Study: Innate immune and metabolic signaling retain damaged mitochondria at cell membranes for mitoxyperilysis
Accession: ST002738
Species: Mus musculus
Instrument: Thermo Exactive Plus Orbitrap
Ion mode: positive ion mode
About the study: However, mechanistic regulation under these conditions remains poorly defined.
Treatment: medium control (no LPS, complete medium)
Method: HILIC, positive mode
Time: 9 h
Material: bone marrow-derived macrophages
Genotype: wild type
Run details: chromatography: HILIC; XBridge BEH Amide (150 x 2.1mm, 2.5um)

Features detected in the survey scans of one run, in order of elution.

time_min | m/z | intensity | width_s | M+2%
4.71 | 222.170 | 9.5e5 | 9 | -
4.71 | 342.874 | 9.3e5 | 11 | -
4.71 | 233.174 | 9.0e5 | 11 | -
4.71 | 312.289 | 7.4e5 | 23 | -
4.71 | 400.211 | 6.8e5 | 7 | -
4.71 | 515.275 | 6.8e5 | 9 | -
4.71 | 575.620 | 6.0e5 | 11 | -
4.71 | 383.184 | 5.8e5 | 11 | -
4.71 | 107.085 | 5.3e5 | 16 | -
4.71 | 321.221 | 4.2e5 | 16 | -
4.71 | 445.038 | 3.4e5 | 11 | -
4.71 | 91.054 | 3.2e5 | 32 | -
4.75 | 94.052 | 3.6e6 | 20 | -
4.75 | 68.050 | 2.6e6 | 27 | -
4.75 | 298.281 | 1.4e6 | 38 | -
4.75 | 504.826 | 5.1e5 | 13 | -
4.75 | 404.062 | 3.7e5 | 11 | -
4.75 | 123.043 | 2.8e5 | 20 | -
4.75 | 82.033 | 2.6e5 | 20 | -
4.75 | 125.086 | 2.6e5 | 18 | -
4.78 | 223.105 | 3.3e6 | 9 | -
4.78 | 274.212 | 3.2e6 | 9 | -
4.78 | 125.084 | 3.1e6 | 45 | -
4.78 | 112.050 | 3.1e6 | 29 | -
4.78 | 98.047 | 3.0e6 | 27 | -
4.78 | 138.091 | 2.2e6 | 9 | -
4.78 | 157.083 | 1.8e6 | 9 | -
4.78 | 372.219 | 1.6e6 | 7 | -
4.78 | 138.066 | 1.5e6 | 27 | -
4.78 | 150.102 | 1.3e6 | 117 | -
4.78 | 135.101 | 1.0e6 | 11 | -
4.78 | 153.114 | 9.2e5 | 16 | -
4.78 | 201.073 | 8.7e5 | 9 | -
4.78 | 84.081 | 8.3e5 | 52 | -
4.78 | 121.063 | 8.0e5 | 45 | -
4.78 | 96.056 | 7.3e5 | 27 | -
4.78 | 72.044 | 7.2e5 | 43 | -
4.78 | 79.029 | 6.0e5 | 41 | -
4.78 | 743.430 | 5.4e5 | 14 | -
4.78 | 141.085 | 5.3e5 | 16 | -
4.78 | 82.042 | 3.8e5 | 59 | -
4.78 | 290.590 | 3.1e5 | 11 | -
4.82 | 142.123 | 1.8e6 | 29 | -
4.82 | 271.114 | 1.3e6 | 9 | -
4.82 | 294.190 | 9.6e5 | 11 | -
4.82 | 95.024 | 9.0e5 | 14 | -
4.82 | 403.928 | 5.8e5 | 14 | -
4.82 | 124.123 | 5.4e5 | 11 | -
4.82 | 498.321 | 4.1e5 | 16 | -
4.82 | 193.138 | 3.6e5 | 14 | -
4.82 | 373.992 | 2.8e5 | 14 | -
4.86 | 180.102 | 1.9e6 | 9 | -
4.86 | 271.151 | 1.0e6 | 11 | -
4.86 | 151.098 | 9.8e5 | 41 | -
4.86 | 165.048 | 9.6e5 | 9 | -
4.86 | 309.535 | 6.6e5 | 14 | -
4.86 | 120.081 | 6.6e5 | 9 | -
4.86 | 336.237 | 4.1e5 | 11 | -
4.86 | 271.188 | 3.5e5 | 14 | -
4.86 | 192.124 | 3.3e5 | 32 | -
4.86 | 383.203 | 2.8e5 | 11 | -
4.86 | 176.093 | 2.8e5 | 18 | -
4.86 | 142.061 | 2.4e5 | 16 | -
4.90 | 158.154 | 2.9e6 | 9 | -
4.90 | 313.161 | 1.3e6 | 16 | -
4.90 | 253.164 | 1.3e6 | 9 | -
4.90 | 85.065 | 1.0e6 | 7 | -
4.90 | 882.565 | 9.4e5 | 7 | -
4.90 | 463.800 | 8.5e5 | 14 | -
4.90 | 375.234 | 8.4e5 | 9 | -
4.90 | 169.146 | 8.0e5 | 7 | -
4.90 | 220.146 | 5.5e5 | 14 | -
4.90 | 371.203 | 5.2e5 | 14 | -
4.90 | 171.138 | 4.6e5 | 23 | -
4.90 | 170.154 | 4.1e5 | 9 | -
4.90 | 119.081 | 4.0e5 | 59 | -
4.90 | 605.389 | 3.9e5 | 14 | -
4.90 | 227.164 | 3.5e5 | 14 | -
4.90 | 267.156 | 3.5e5 | 9 | -
4.90 | 300.180 | 3.4e5 | 36 | -
4.90 | 634.419 | 2.6e5 | 16 | -
4.94 | 322.211 | 1.0e6 | 16 | -
4.94 | 201.160 | 9.2e5 | 11 | -
4.94 | 229.104 | 8.6e5 | 9 | -
4.94 | 405.272 | 7.7e5 | 11 | -
4.94 | 124.124 | 7.2e5 | 16 | -
4.94 | 405.523 | 6.9e5 | 11 | -
4.94 | 158.137 | 2.4e5 | 52 | -
4.97 | 635.365 | 3.3e6 | 9 | 36
4.97 | 445.635 | 3.1e6 | 7 | -
4.97 | 213.159 | 2.3e6 | 9 | -
4.97 | 243.170 | 2.2e6 | 14 | -
4.97 | 334.478 | 2.0e6 | 7 | -
4.97 | 100.039 | 1.5e6 | 16 | -
4.97 | 667.949 | 1.3e6 | 14 | -
4.97 | 334.729 | 1.1e6 | 7 | -
4.97 | 199.017 | 9.6e5 | 11 | -
4.97 | 329.192 | 7.2e5 | 18 | -
4.97 | 215.175 | 6.3e5 | 7 | -
4.97 | 394.279 | 5.5e5 | 18 | -
4.97 | 540.028 | 5.2e5 | 14 | -
4.97 | 108.081 | 4.8e5 | 14 | -
4.97 | 273.130 | 4.6e5 | 9 | -
4.97 | 84.044 | 4.3e5 | 59 | -
4.97 | 643.414 | 4.2e5 | 9 | -
4.97 | 87.055 | 2.9e5 | 20 | -
4.97 | 152.082 | 2.9e5 | 59 | -
4.97 | 450.305 | 2.7e5 | 20 | -
5.01 | 351.322 | 2.1e6 | 9 | -
5.01 | 113.060 | 1.3e6 | 18 | -
5.01 | 380.263 | 9.4e5 | 11 | -
5.01 | 306.190 | 5.4e5 | 9 | -
5.01 | 278.159 | 3.4e5 | 9 | -
5.01 | 429.245 | 2.7e5 | 14 | -
5.05 | 526.360 | 3.2e6 | 7 | -
5.05 | 351.242 | 3.2e6 | 7 | -
5.05 | 161.117 | 3.2e6 | 16 | -
5.05 | 340.268 | 2.6e6 | 11 | -
5.05 | 230.211 | 1.9e6 | 9 | -
5.05 | 271.154 | 1.2e6 | 9 | -
5.05 | 171.101 | 1.2e6 | 18 | -
5.05 | 324.201 | 9.9e5 | 9 | -
5.05 | 153.091 | 6.3e5 | 9 | -
5.05 | 451.172 | 5.0e5 | 9 | -
5.09 | 120.056 | 1.7e6 | 43 | -
5.09 | 312.237 | 1.4e6 | 11 | -
5.09 | 149.095 | 1.3e6 | 14 | -
5.09 | 219.159 | 7.9e5 | 9 | -
5.09 | 97.040 | 3.4e5 | 41 | -
5.12 | 87.080 | 3.1e6 | 7 | -
5.12 | 185.128 | 2.7e6 | 7 | -
5.12 | 136.112 | 2.6e6 | 9 | -
5.12 | 275.125 | 1.3e6 | 9 | -
5.12 | 102.091 | 7.7e5 | 18 | -
5.12 | 80.049 | 7.3e5 | 14 | -
5.12 | 172.133 | 7.2e5 | 18 | -
5.12 | 125.071 | 6.2e5 | 16 | -
5.12 | 284.185 | 6.0e5 | 11 | -
5.12 | 273.269 | 3.6e5 | 119 | -
5.16 | 272.185 | 2.0e6 | 9 | -
5.16 | 133.064 | 1.8e6 | 11 | -
5.16 | 99.080 | 1.8e6 | 11 | -
5.16 | 127.086 | 1.4e6 | 9 | -
5.16 | 170.117 | 1.3e6 | 11 | -
5.16 | 385.273 | 1.3e6 | 9 | -
5.16 | 158.117 | 9.4e5 | 11 | -
5.20 | 115.075 | 3.8e6 | 7 | -
5.20 | 255.159 | 3.7e6 | 11 | -
5.20 | 99.044 | 3.7e6 | 9 | -
5.20 | 121.101 | 3.6e6 | 7 | -
5.20 | 137.096 | 3.5e6 | 7 | -
5.20 | 128.107 | 3.3e6 | 7 | -
5.20 | 155.106 | 3.2e6 | 7 | -
5.20 | 165.112 | 3.1e6 | 7 | -
5.20 | 111.080 | 3.1e6 | 7 | -
5.20 | 387.198 | 3.1e6 | 9 | -
5.20 | 281.138 | 3.0e6 | 9 | -
5.20 | 95.085 | 2.7e6 | 11 | -
5.20 | 181.122 | 2.6e6 | 9 | -
5.20 | 139.112 | 2.5e6 | 9 | -
5.20 | 141.091 | 2.5e6 | 7 | -
5.20 | 96.081 | 2.2e6 | 9 | -
5.20 | 123.117 | 2.2e6 | 7 | -
5.20 | 568.456 | 2.0e6 | 7 | -
5.20 | 109.101 | 1.8e6 | 11 | -
5.20 | 139.075 | 1.7e6 | 7 | -
5.20 | 211.133 | 1.4e6 | 7 | -
5.20 | 131.070 | 1.3e6 | 7 | -
5.20 | 203.113 | 1.3e6 | 9 | -
5.20 | 100.076 | 1.2e6 | 11 | -
5.20 | 138.128 | 1.2e6 | 7 | -
5.20 | 213.148 | 1.1e6 | 9 | -
5.20 | 125.096 | 1.1e6 | 18 | -
5.20 | 135.117 | 1.1e6 | 27 | -
5.20 | 254.196 | 1.0e6 | 9 | -
5.20 | 165.091 | 9.2e5 | 7 | -
5.20 | 133.101 | 9.1e5 | 7 | -
5.20 | 151.075 | 9.1e5 | 9 | -
5.20 | 445.277 | 8.7e5 | 9 | -
5.20 | 194.154 | 8.4e5 | 9 | -
5.20 | 156.138 | 7.9e5 | 13 | -
5.20 | 167.106 | 7.4e5 | 7 | -
5.20 | 237.148 | 7.3e5 | 13 | -
5.20 | 387.235 | 6.9e5 | 7 | -
5.20 | 168.138 | 6.1e5 | 9 | -
5.20 | 124.112 | 4.5e5 | 68 | -
5.20 | 85.028 | 4.4e5 | 13 | -
5.24 | 208.190 | 3.5e6 | 9 | -
5.24 | 143.068 | 2.8e6 | 11 | -
5.24 | 258.169 | 2.5e6 | 13 | -
5.24 | 199.157 | 2.4e6 | 11 | -
5.24 | 129.054 | 2.1e6 | 11 | -
5.24 | 145.170 | 1.7e6 | 9 | -
5.24 | 117.138 | 1.2e6 | 9 | -
5.24 | 223.094 | 1.1e6 | 7 | -
5.24 | 269.135 | 9.5e5 | 7 | -
5.24 | 159.149 | 7.9e5 | 35 | -
5.24 | 490.243 | 7.9e5 | 7 | -
5.24 | 227.126 | 7.8e5 | 9 | -
5.24 | 195.099 | 7.2e5 | 11 | -
5.24 | 253.141 | 6.9e5 | 16 | -
5.24 | 107.085 | 6.8e5 | 9 | -
5.24 | 239.125 | 5.0e5 | 11 | -
5.24 | 111.044 | 4.9e5 | 9 | -
5.27 | 309.126 | 3.4e6 | 9 | -
5.27 | 437.192 | 3.0e6 | 9 | -
5.27 | 284.206 | 2.7e6 | 7 | -
5.27 | 209.151 | 1.9e6 | 9 | -
5.27 | 625.517 | 1.8e6 | 9 | -
5.27 | 328.232 | 1.6e6 | 7 | -
5.27 | 133.086 | 1.3e6 | 9 | -
5.27 | 473.264 | 1.2e6 | 7 | -
5.27 | 331.108 | 1.0e6 | 9 | -
5.27 | 365.192 | 8.6e5 | 21 | -
5.27 | 213.110 | 8.1e5 | 23 | -
5.27 | 441.296 | 6.2e5 | 23 | -
5.27 | 177.112 | 6.2e5 | 13 | -
5.27 | 100.112 | 5.7e5 | 34 | -
5.27 | 209.115 | 4.0e5 | 23 | -
5.27 | 410.398 | 2.4e5 | 16 | -
5.31 | 627.533 | 3.4e6 | 9 | -
5.31 | 786.598 | 3.2e6 | 11 | 9
5.31 | 388.253 | 3.1e6 | 7 | -
5.31 | 782.564 | 2.9e6 | 16 | -
5.31 | 146.980 | 2.3e6 | 35 | -
5.31 | 360.237 | 2.2e6 | 20 | -
5.31 | 183.099 | 2.0e6 | 25 | -
5.31 | 437.235 | 2.0e6 | 9 | -
5.31 | 881.511 | 1.5e6 | 14 | -
5.31 | 808.580 | 1.5e6 | 11 | -
5.31 | 201.089 | 1.0e6 | 23 | -
5.31 | 170.129 | 7.9e5 | 25 | -
5.31 | 425.214 | 7.7e5 | 23 | -
5.31 | 599.502 | 6.4e5 | 12 | -
5.31 | 254.222 | 5.3e5 | 23 | -
5.31 | 353.115 | 5.0e5 | 9 | -
5.31 | 121.966 | 4.6e5 | 32 | -
5.31 | 768.549 | 4.3e5 | 16 | -
5.31 | 177.013 | 4.2e5 | 9 | -
5.31 | 785.586 | 4.0e5 | 9 | -
5.31 | 746.507 | 3.6e5 | 12 | -
5.31 | 768.585 | 3.6e5 | 9 | -
5.31 | 750.540 | 3.1e5 | 14 | -
5.31 | 772.582 | 2.5e5 | 12 | -
5.35 | 754.532 | 3.2e6 | 14 | -
5.35 | 885.543 | 3.0e6 | 18 | -
5.35 | 603.534 | 1.8e6 | 14 | -
5.35 | 730.536 | 1.3e6 | 14 | -
5.35 | 432.279 | 1.3e6 | 9 | -
5.35 | 143.118 | 1.2e6 | 25 | -
5.35 | 179.079 | 9.6e5 | 9 | -
5.35 | 746.567 | 8.7e5 | 14 | -
5.35 | 883.528 | 7.8e5 | 14 | -
5.35 | 746.604 | 7.1e5 | 12 | -
5.35 | 476.306 | 6.9e5 | 7 | -
5.35 | 718.572 | 6.5e5 | 14 | -
5.35 | 756.550 | 6.3e5 | 14 | -
5.35 | 724.524 | 6.1e5 | 16 | -
5.35 | 184.073 | 5.7e5 | 12 | -
5.35 | 718.536 | 5.6e5 | 14 | -
5.35 | 752.517 | 5.0e5 | 14 | -
5.35 | 601.518 | 5.0e5 | 14 | -
5.35 | 888.564 | 4.9e5 | 14 | -
5.35 | 836.539 | 4.3e5 | 19 | -
5.35 | 744.588 | 4.3e5 | 12 | -
5.35 | 880.587 | 4.1e5 | 14 | -
5.35 | 863.561 | 3.6e5 | 9 | -
5.35 | 744.552 | 3.6e5 | 16 | -
5.35 | 740.554 | 2.6e5 | 14 | -
5.35 | 244.953 | 2.4e5 | 12 | -
5.39 | 706.536 | 2.7e6 | 14 | -
5.39 | 704.520 | 1.7e6 | 12 | -
5.39 | 859.527 | 9.7e5 | 16 | -
5.39 | 168.123 | 9.6e5 | 9 | -
5.39 | 174.998 | 6.6e5 | 21 | -
5.39 | 726.502 | 6.6e5 | 14 | -
5.39 | 857.511 | 5.4e5 | 14 | -
5.39 | 189.052 | 4.3e5 | 12 | -
5.39 | 720.552 | 4.2e5 | 12 | -
5.39 | 788.540 | 3.9e5 | 19 | -
5.39 | 766.533 | 3.4e5 | 16 | -
5.39 | 834.522 | 3.3e5 | 19 | -
5.39 | 575.502 | 3.1e5 | 12 | -
5.39 | 740.518 | 3.1e5 | 14 | -
5.39 | 185.048 | 2.8e5 | 21 | -
5.39 | 605.550 | 2.8e5 | 16 | -
5.43 | 80.948 | 3.4e6 | 23 | -
5.43 | 82.945 | 1.1e6 | 23 | -
5.43 | 728.518 | 1.1e6 | 14 | -
5.43 | 80.049 | 1.0e6 | 14 | -
5.43 | 79.041 | 8.7e5 | 12 | -
5.43 | 130.159 | 6.9e5 | 30 | -
5.43 | 812.539 | 6.3e5 | 16 | -
5.43 | 810.523 | 4.6e5 | 14 | -
5.43 | 790.556 | 4.6e5 | 16 | -
5.43 | 784.507 | 4.3e5 | 14 | -
5.43 | 702.541 | 4.2e5 | 16 | -
5.43 | 762.525 | 3.1e5 | 14 | -
5.43 | 78.034 | 2.8e5 | 9 | -
5.46 | 129.052 | 3.6e6 | 12 | -
5.46 | 167.079 | 1.2e6 | 21 | -
5.46 | 123.091 | 7.3e5 | 9 | -
5.46 | 537.259 | 6.1e5 | 14 | -
5.46 | 678.504 | 4.4e5 | 16 | -
5.46 | 140.068 | 2.7e5 | 16 | -
5.50 | 103.086 | 5.8e5 | 37 | -
5.50 | 488.300 | 5.2e5 | 35 | -
5.50 | 105.954 | 3.3e5 | 28 | -
5.50 | 153.063 | 2.9e5 | 30 | -
5.50 | 145.097 | 2.4e5 | 16 | -
5.54 | 76.039 | 1.5e6 | 33 | -
5.54 | 86.084 | 7.5e5 | 23 | -
5.54 | 257.099 | 5.0e5 | 14 | -
5.54 | 128.070 | 3.3e5 | 16 | -
5.58 | 107.967 | 1.0e6 | 35 | -
5.58 | 138.091 | 9.3e5 | 19 | -
5.58 | 291.146 | 8.4e5 | 16 | 30
5.58 | 136.062 | 5.7e5 | 32 | -
5.58 | 103.955 | 5.6e5 | 35 | -
5.70 | 125.083 | 8.4e5 | 9 | -
5.70 | 99.092 | 7.5e5 | 37 | -
5.74 | 156.189 | 6.0e5 | 12 | -
5.74 | 139.112 | 5.5e5 | 21 | -
5.74 | 164.043 | 4.6e5 | 51 | -
5.74 | 156.117 | 2.9e5 | 16 | -
5.78 | 157.135 | 1.5e6 | 14 | -
5.78 | 83.049 | 1.4e6 | 14 | -
5.78 | 818.581 | 2.6e5 | 16 | -
5.85 | 125.082 | 1.4e6 | 14 | -
5.85 | 124.050 | 1.2e6 | 9 | -
5.85 | 126.093 | 2.9e5 | 16 | -
5.89 | 237.221 | 2.9e5 | 48 | -
5.93 | 138.091 | 2.7e5 | 14 | -
5.97 | 112.063 | 2.4e6 | 18 | -
5.97 | 100.039 | 1.6e6 | 18 | -
5.97 | 166.108 | 6.6e5 | 28 | -
5.97 | 111.079 | 5.9e5 | 30 | -
5.97 | 150.085 | 5.2e5 | 37 | -
5.97 | 136.082 | 3.7e5 | 25 | -
5.97 | 99.080 | 3.1e5 | 41 | -
5.97 | 153.089 | 2.5e5 | 37 | -
6.01 | 270.250 | 3.7e5 | 48 | -
6.01 | 115.075 | 3.1e5 | 92 | -
6.04 | 69.045 | 6.8e5 | 39 | -
6.04 | 124.123 | 3.4e5 | 37 | -
6.04 | 81.070 | 2.5e5 | 44 | -
6.08 | 107.060 | 3.5e6 | 37 | -
6.08 | 202.108 | 3.1e6 | 30 | -
6.08 | 72.068 | 3.0e6 | 30 | -
6.08 | 122.071 | 2.9e6 | 32 | -
6.08 | 112.050 | 2.7e6 | 51 | -
6.08 | 136.087 | 2.6e6 | 32 | -
6.08 | 97.076 | 2.4e6 | 18 | 19
6.08 | 68.050 | 2.2e6 | 30 | -
6.08 | 110.071 | 1.7e6 | 23 | -
6.08 | 120.056 | 1.7e6 | 30 | -
6.08 | 137.082 | 1.6e6 | 30 | -
6.08 | 156.077 | 1.5e6 | 32 | -
6.08 | 124.076 | 1.4e6 | 39 | -
6.08 | 126.102 | 1.4e6 | 23 | -
6.08 | 151.098 | 1.3e6 | 21 | -
6.08 | 95.060 | 1.3e6 | 23 | -
6.08 | 112.087 | 1.2e6 | 14 | -
6.08 | 126.066 | 1.1e6 | 32 | -
6.08 | 113.071 | 1.1e6 | 32 | -
6.08 | 134.071 | 9.6e5 | 30 | -
6.08 | 140.058 | 9.0e5 | 30 | -
6.08 | 83.024 | 8.5e5 | 46 | -
6.08 | 190.108 | 8.3e5 | 23 | -
6.08 | 165.113 | 7.9e5 | 25 | -
6.08 | 95.024 | 7.6e5 | 23 | -
6.08 | 84.081 | 6.9e5 | 41 | -
6.08 | 96.068 | 6.4e5 | 28 | -
6.08 | 96.055 | 6.3e5 | 32 | -
6.08 | 79.029 | 6.1e5 | 37 | -
6.08 | 152.045 | 5.4e5 | 18 | -
6.08 | 87.055 | 5.4e5 | 23 | -
6.08 | 177.113 | 5.0e5 | 23 | -
6.08 | 109.076 | 5.0e5 | 23 | -
6.08 | 125.071 | 4.8e5 | 41 | -
6.08 | 148.087 | 4.5e5 | 23 | -
6.08 | 108.068 | 4.4e5 | 25 | -
6.08 | 175.098 | 4.4e5 | 23 | -
6.08 | 142.097 | 4.2e5 | 35 | -
6.08 | 66.034 | 4.2e5 | 32 | -
6.08 | 153.113 | 4.0e5 | 21 | -
6.08 | 124.123 | 3.9e5 | 18 | -
6.08 | 147.079 | 3.7e5 | 30 | -
6.08 | 97.063 | 3.6e5 | 58 | -
6.08 | 204.124 | 3.5e5 | 32 | -
6.08 | 152.082 | 3.5e5 | 48 | -
6.08 | 189.113 | 3.4e5 | 25 | -
6.08 | 111.055 | 3.4e5 | 23 | -
6.08 | 206.103 | 3.3e5 | 32 | -
6.08 | 75.055 | 3.3e5 | 51 | -
6.08 | 93.045 | 3.3e5 | 30 | -
6.08 | 243.182 | 3.1e5 | 16 | -
6.08 | 160.074 | 3.0e5 | 30 | -
6.08 | 111.117 | 3.0e5 | 101 | -
6.08 | 108.055 | 2.9e5 | 18 | -
